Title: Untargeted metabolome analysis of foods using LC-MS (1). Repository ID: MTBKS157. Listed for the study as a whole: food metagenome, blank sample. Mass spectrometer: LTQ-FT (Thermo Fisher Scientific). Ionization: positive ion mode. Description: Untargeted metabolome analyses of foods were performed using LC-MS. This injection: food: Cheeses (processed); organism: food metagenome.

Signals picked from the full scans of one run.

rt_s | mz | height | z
2347 | 632.577 | 1.8e5 | 1
2347 | 633.465 | 1.7e5 | -
2347 | 967.423 | 1.7e5 | -
2347 | 632.017 | 1.6e5 | -
2347 | 560.321 | 1.4e5 | -
2347 | 674.480 | 1.2e5 | -
2347 | 634.221 | 1.0e5 | -
2347 | 631.518 | 8.2e4 | -
2350 | 742.737 | 6.1e5 | 3
2350 | 1009.000 | 3.7e5 | -
2350 | 520.712 | 1.2e5 | -
2350 | 517.345 | 8.1e4 | -
2350 | 631.632 | 8.0e4 | -
2354 | 431.229 | 1.1e6 | 1
2354 | 1003.486 | 7.4e5 | 1
2354 | 614.311 | 5.2e5 | 2
2354 | 692.842 | 4.4e5 | 2
2354 | 621.324 | 2.7e5 | -
2354 | 727.401 | 2.3e5 | -
2354 | 637.339 | 1.9e5 | -
2358 | 575.303 | 4.4e5 | -
2358 | 815.408 | 2.9e5 | -
2358 | 814.904 | 1.7e5 | -
2362 | 545.293 | 1.2e6 | -
2362 | 579.303 | 1.2e6 | 2
2362 | 435.271 | 8.6e5 | -
2362 | 866.475 | 7.2e5 | -
2362 | 577.984 | 7.1e5 | 3
2362 | 998.517 | 6.0e5 | 1
2362 | 489.748 | 3.6e5 | -
2362 | 499.763 | 2.6e5 | -
2362 | 586.284 | 2.4e5 | -
2362 | 791.286 | 2.3e5 | -
2366 | 761.932 | 1.1e6 | -
2366 | 460.265 | 6.5e5 | 2
2366 | 719.346 | 6.1e5 | -
2366 | 478.199 | 4.7e5 | -
2366 | 631.674 | 1.8e5 | -
2370 | 482.938 | 1.0e6 | -
2370 | 372.177 | 6.7e5 | -
2370 | 650.323 | 4.1e5 | -
2370 | 492.285 | 1.6e5 | -
2374 | 559.309 | 1.0e6 | -
2374 | 459.281 | 3.1e5 | -
2374 | 540.338 | 2.5e5 | -
2377 | 464.240 | 9.3e5 | 2
2377 | 746.359 | 8.1e5 | -
2377 | 589.319 | 4.1e5 | -
2377 | 758.402 | 2.6e5 | -
2377 | 659.622 | 1.7e5 | -
2381 | 583.733 | 1.3e6 | -
2381 | 1133.302 | 8.3e5 | 3
2381 | 486.278 | 7.9e5 | -
2381 | 927.468 | 6.3e5 | -
2381 | 703.349 | 6.1e5 | 1
2381 | 789.168 | 4.6e5 | -
2381 | 850.980 | 4.3e5 | -
2381 | 962.240 | 4.1e5 | -
2381 | 517.714 | 3.9e5 | -
2381 | 850.222 | 3.9e5 | 2
2381 | 614.738 | 3.8e5 | -
2381 | 543.785 | 3.6e5 | 2
2381 | 561.194 | 3.3e5 | -
2381 | 959.674 | 3.2e5 | -
2381 | 748.638 | 3.1e5 | -
2381 | 1124.122 | 2.7e5 | -
2381 | 560.754 | 2.3e5 | -
2381 | 520.464 | 2.0e5 | -
2381 | 615.545 | 1.8e5 | -
2381 | 671.963 | 1.8e5 | -
2381 | 433.752 | 1.7e5 | -
2381 | 769.183 | 1.6e5 | -
2381 | 489.203 | 1.4e5 | -
2384 | 617.314 | 8.1e5 | 1
2384 | 701.382 | 7.7e5 | -
2384 | 486.111 | 6.6e5 | 3
2384 | 925.537 | 5.1e5 | 1
2384 | 562.952 | 4.4e5 | -
2384 | 964.824 | 3.9e5 | -
2384 | 1104.578 | 3.6e5 | 1
2384 | 817.439 | 3.2e5 | -
2384 | 733.360 | 3.0e5 | -
2384 | 673.219 | 2.6e5 | -
2384 | 520.716 | 2.4e5 | -
2384 | 959.666 | 2.2e5 | -
2384 | 675.752 | 2.0e5 | -
2384 | 677.021 | 2.0e5 | -
2384 | 520.337 | 1.8e5 | -
2384 | 659.098 | 1.2e5 | -
2384 | 659.138 | 1.2e5 | -
2387 | 659.840 | 8.4e5 | -
2387 | 1317.677 | 6.0e5 | -
2391 | 877.441 | 6.4e5 | -
2391 | 790.422 | 5.9e5 | -
2391 | 512.320 | 4.7e5 | -
2391 | 662.246 | 4.4e5 | -
2391 | 344.255 | 4.3e5 | -
2391 | 681.322 | 2.5e5 | -
2391 | 540.341 | 1.6e5 | -
2396 | 543.294 | 7.5e5 | -
2396 | 866.500 | 4.2e5 | 1
2396 | 1084.537 | 1.9e5 | 2
2401 | 386.240 | 1.1e6 | -
2401 | 723.364 | 5.6e5 | 3
2401 | 575.318 | 4.3e5 | -
2401 | 760.389 | 4.0e5 | -
2401 | 553.299 | 3.4e5 | -
2401 | 561.700 | 2.3e5 | -
2405 | 668.256 | 1.2e6 | 2
2405 | 451.254 | 1.0e6 | -
2405 | 716.361 | 1.0e6 | -
2405 | 818.388 | 7.3e5 | 1
2405 | 730.379 | 7.0e5 | 1
2405 | 709.699 | 4.8e5 | -
2405 | 736.921 | 3.6e5 | -
2405 | 737.085 | 3.2e5 | -
2410 | 965.520 | 6.4e5 | -
2410 | 914.483 | 2.2e5 | -
2410 | 475.203 | 8.8e4 | -
2415 | 457.243 | 8.5e5 | -
2415 | 641.814 | 4.7e5 | 2
2419 | 594.314 | 1.3e6 | 1
2419 | 860.462 | 8.8e5 | 1
2419 | 1006.524 | 8.0e5 | 1
2419 | 753.333 | 3.9e5 | -
2424 | 777.904 | 4.1e5 | -
2428 | 481.757 | 7.3e5 | -
2428 | 671.876 | 4.2e5 | 2
2432 | 534.271 | 1.1e6 | -
2432 | 668.834 | 9.6e5 | -
2432 | 899.447 | 9.1e5 | 1
2432 | 435.271 | 5.0e5 | -
2432 | 795.402 | 4.9e5 | -
2432 | 604.299 | 3.6e5 | -
2436 | 681.850 | 9.9e5 | 1
2436 | 843.092 | 5.8e5 | -
2436 | 517.716 | 5.0e5 | -
2436 | 959.687 | 4.5e5 | -
2436 | 614.737 | 4.4e5 | -
2436 | 967.409 | 4.1e5 | -
2440 | 279.170 | 9.2e5 | -
2440 | 959.674 | 4.3e5 | -
2440 | 563.828 | 3.3e5 | -
2440 | 520.711 | 3.1e5 | -
2440 | 562.069 | 2.1e5 | -
2440 | 659.359 | 1.8e5 | -
2449 | 962.431 | 9.0e5 | -
2453 | 699.597 | 2.6e5 | -
2453 | 1125.860 | 2.3e5 | -
2453 | 520.340 | 1.5e5 | -
2457 | 615.017 | 1.3e6 | 3
2457 | 1048.118 | 1.2e6 | -
2457 | 615.184 | 1.1e6 | -
2457 | 922.023 | 1.1e6 | 2
2457 | 350.710 | 9.9e5 | -
2457 | 922.274 | 8.5e5 | 2
2457 | 738.422 | 8.1e5 | -
2457 | 562.949 | 6.7e5 | -
2457 | 527.445 | 5.8e5 | -
2457 | 612.645 | 4.0e5 | -
2457 | 561.192 | 4.0e5 | -
2457 | 747.082 | 4.0e5 | -
2457 | 527.303 | 3.9e5 | -
2457 | 675.747 | 3.4e5 | -
2457 | 560.321 | 3.4e5 | -
2457 | 698.136 | 3.3e5 | -
2457 | 527.158 | 3.3e5 | -
2457 | 698.675 | 3.1e5 | -
2457 | 677.017 | 3.1e5 | -
2457 | 674.480 | 2.5e5 | -
2457 | 517.343 | 2.3e5 | -
2457 | 699.149 | 2.0e5 | -
2461 | 1132.120 | 1.2e6 | 2
2461 | 613.833 | 8.2e5 | -
2461 | 737.618 | 7.0e5 | 1
2461 | 522.608 | 4.8e5 | -
2461 | 748.635 | 3.0e5 | -
2461 | 697.713 | 1.3e5 | -
2465 | 734.367 | 3.8e5 | 2
2465 | 720.394 | 3.4e5 | -
2465 | 786.399 | 2.7e5 | -
2470 | 587.332 | 1.2e6 | -
2470 | 623.994 | 1.1e6 | 3
2470 | 935.486 | 6.6e5 | -
2470 | 645.330 | 5.4e5 | -
2470 | 584.815 | 3.7e5 | -
2474 | 468.246 | 5.2e5 | -
2474 | 659.875 | 4.7e5 | -
2474 | 766.402 | 3.9e5 | -
2474 | 766.261 | 2.3e5 | -
2474 | 747.092 | 1.8e5 | -
2478 | 1030.461 | 3.0e5 | -
2478 | 668.836 | 2.5e5 | -
2483 | 924.542 | 7.3e5 | -
2483 | 919.487 | 5.2e5 | 1
2487 | 711.835 | 8.3e5 | -
2487 | 965.042 | 6.5e5 | -
2487 | 913.469 | 5.0e5 | -
2487 | 845.459 | 3.9e5 | -
2487 | 1101.579 | 3.6e5 | -
